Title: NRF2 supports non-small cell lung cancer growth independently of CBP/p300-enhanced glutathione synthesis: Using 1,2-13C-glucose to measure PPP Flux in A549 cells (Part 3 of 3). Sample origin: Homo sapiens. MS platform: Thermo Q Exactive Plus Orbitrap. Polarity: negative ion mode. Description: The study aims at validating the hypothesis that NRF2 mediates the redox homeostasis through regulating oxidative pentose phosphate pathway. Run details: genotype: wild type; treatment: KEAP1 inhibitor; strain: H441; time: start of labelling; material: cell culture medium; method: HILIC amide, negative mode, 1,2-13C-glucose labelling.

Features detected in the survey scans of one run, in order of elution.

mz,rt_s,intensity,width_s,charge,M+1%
361.312,55,7.2e4,2,-,-
527.236,55,3.6e5,3,1,55
595.542,55,2.4e5,3,-,-
386.819,55,2.1e5,2,-,-
381.374,55,1.4e5,2,-,-
511.277,55,1.4e5,2,-,-
148.906,55,1.3e5,4,-,-
390.813,55,1.3e5,2,-,-
353.343,55,1.2e5,2,-,-
227.059,55,1.1e5,2,-,-
92.995,55,9.4e4,5,-,-
337.275,55,9.3e4,1,-,-
279.161,55,8.2e4,2,-,-
388.156,56,1.0e6,3,1,29
339.327,56,7.8e5,3,-,-
149.009,56,6.2e5,4,-,-
388.816,56,2.6e5,2,-,-
352.858,56,2.0e5,2,-,-
363.185,56,2.0e5,2,-,-
213.963,56,1.9e5,3,-,-
354.855,56,1.8e5,2,-,-
286.951,56,1.1e5,1,-,-
337.312,56,1.0e5,3,-,-
255.226,56,9.7e4,3,-,-
169.086,56,8.1e4,6,-,-
311.296,56,1.2e6,3,1,22
225.062,56,1.2e6,4,-,-
249.097,56,4.2e5,2,-,-
143.070,56,2.4e5,49,-,-
356.852,56,1.4e5,2,-,-
473.386,56,1.3e5,3,-,-
183.138,56,1.3e5,14,-,-
381.030,56,1.1e5,1,-,-
197.963,56,1.0e5,1,-,-
226.061,56,1.0e5,3,-,-
387.098,56,1.0e5,2,-,-
263.165,56,9.9e4,4,-,-
445.085,56,9.9e4,3,-,-
255.026,56,9.8e4,5,-,-
286.990,56,9.6e4,3,-,-
150.008,56,7.6e4,2,-,-
239.129,56,6.3e5,3,-,-
351.185,56,4.5e5,2,-,-
513.220,56,1.7e5,2,-,-
158.126,56,1.6e5,5,-,-
428.874,56,1.1e5,2,-,-
321.220,56,8.9e4,3,-,-
132.899,56,8.8e4,9,-,-
185.081,56,8.2e4,7,-,-
242.176,57,1.3e6,3,1,15
166.040,57,8.8e5,3,-,-
179.037,57,8.4e5,35,1,11
233.155,57,7.8e5,3,1,13
521.083,57,5.9e5,3,1,53
248.847,57,5.3e5,9,-,-
343.171,57,5.0e5,2,1,30
92.020,57,2.3e5,4,-,-
303.233,57,2.3e5,4,-,-
264.161,57,2.0e5,2,-,-
419.051,57,1.9e5,2,-,-
340.330,57,1.8e5,4,-,-
309.280,57,1.7e5,3,-,-
199.133,57,1.7e5,8,-,-
195.138,57,1.7e5,3,-,-
120.037,57,1.5e5,11,-,-
359.084,57,1.4e5,3,-,-
82.040,57,1.3e5,17,-,-
221.154,57,1.3e5,3,-,-
159.065,57,1.2e5,4,-,-
176.997,57,9.2e4,5,-,-
302.055,57,8.3e4,2,-,-
365.268,57,8.2e5,3,-,-
68.994,57,5.9e5,3,-,-
417.323,57,5.7e5,3,1,28
329.270,57,5.7e5,3,1,24
297.280,57,5.2e5,3,1,23
93.000,57,4.3e5,3,-,-
369.301,57,3.1e5,3,-,-
403.289,57,2.6e5,3,-,-
390.240,57,2.5e5,2,-,-
74.989,57,2.3e5,2,-,-
326.270,57,2.3e5,3,-,-
482.783,57,2.2e5,4,-,-
567.536,57,2.2e5,2,-,-
343.286,57,2.0e5,3,-,-
337.187,57,2.0e5,2,-,-
327.233,57,1.5e5,2,-,-
295.264,57,1.5e5,4,-,-
449.044,57,1.5e5,3,-,-
275.165,57,1.4e5,3,-,-
201.113,57,1.3e5,2,-,-
99.924,57,1.2e5,2,-,-
117.055,57,1.0e5,3,-,-
507.031,57,1.3e6,3,1,46
126.904,57,1.1e6,3,-,-
488.238,57,7.2e5,2,1,29
70.816,57,3.2e5,3,-,-
399.323,57,3.0e5,3,-,-
381.196,57,2.8e5,3,-,-
277.166,57,2.7e5,3,-,-
